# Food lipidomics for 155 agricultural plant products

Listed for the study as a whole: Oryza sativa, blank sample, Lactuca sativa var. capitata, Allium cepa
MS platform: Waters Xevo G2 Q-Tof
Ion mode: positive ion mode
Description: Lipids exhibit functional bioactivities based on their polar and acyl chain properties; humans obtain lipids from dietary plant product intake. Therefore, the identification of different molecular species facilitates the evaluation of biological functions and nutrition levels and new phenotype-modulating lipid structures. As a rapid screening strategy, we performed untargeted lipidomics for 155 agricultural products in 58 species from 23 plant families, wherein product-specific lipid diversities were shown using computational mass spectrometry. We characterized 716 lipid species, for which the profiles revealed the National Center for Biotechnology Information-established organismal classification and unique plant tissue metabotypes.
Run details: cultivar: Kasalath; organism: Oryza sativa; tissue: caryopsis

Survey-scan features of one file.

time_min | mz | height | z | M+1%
12.91 | 153.0931 | 7.3e2 | - | -
12.92 | 171.1014 | 9.8e2 | - | -
12.92 | 269.1367 | 8.4e2 | - | -
12.92 | 139.0534 | 6.2e2 | - | -
12.93 | 244.1526 | 6.2e2 | - | -
12.93 | 190.9541 | 1.5e3 | - | -
12.94 | 246.1705 | 7.9e2 | - | -
12.94 | 213.1105 | 7.5e2 | - | -
12.94 | 279.1564 | 1.0e3 | - | -
12.95 | 155.1064 | 1.0e3 | - | -
12.95 | 151.0998 | 6.3e2 | - | -
12.95 | 103.1108 | 6.1e2 | - | -
12.95 | 269.1309 | 7.0e2 | - | -
12.95 | 215.1281 | 6.4e2 | - | -
12.95 | 209.1545 | 6.4e2 | - | -
12.95 | 195.1241 | 6.4e2 | - | -
12.95 | 318.1873 | 6.0e2 | - | -
12.96 | 251.1852 | 1.2e3 | - | -
12.96 | 279.1624 | 1.1e3 | - | -
12.96 | 267.1228 | 7.4e2 | - | -
12.96 | 139.0745 | 7.4e2 | - | -
12.96 | 197.1076 | 7.0e2 | - | -
12.96 | 218.1373 | 6.1e2 | - | -
12.96 | 186.0378 | 8.5e2 | - | -
12.96 | 239.1266 | 6.1e2 | - | -
12.97 | 243.1156 | 1.1e3 | - | -
12.97 | 271.1559 | 7.5e2 | - | -
12.97 | 185.0828 | 6.8e2 | - | -
12.97 | 257.1780 | 5.8e2 | - | -
12.98 | 190.9580 | 1.5e3 | - | -
12.98 | 255.1193 | 8.3e2 | - | -
12.98 | 169.1252 | 8.2e2 | - | -
12.98 | 137.0933 | 7.5e2 | - | -
12.98 | 149.0226 | 7.4e2 | - | -
12.98 | 243.1198 | 6.1e2 | - | -
12.98 | 274.1650 | 8.0e2 | - | -
12.98 | 311.1429 | 5.9e2 | - | -
12.99 | 257.1335 | 8.1e2 | - | -
12.99 | 181.0861 | 6.8e2 | - | -
12.99 | 231.1201 | 6.2e2 | - | -
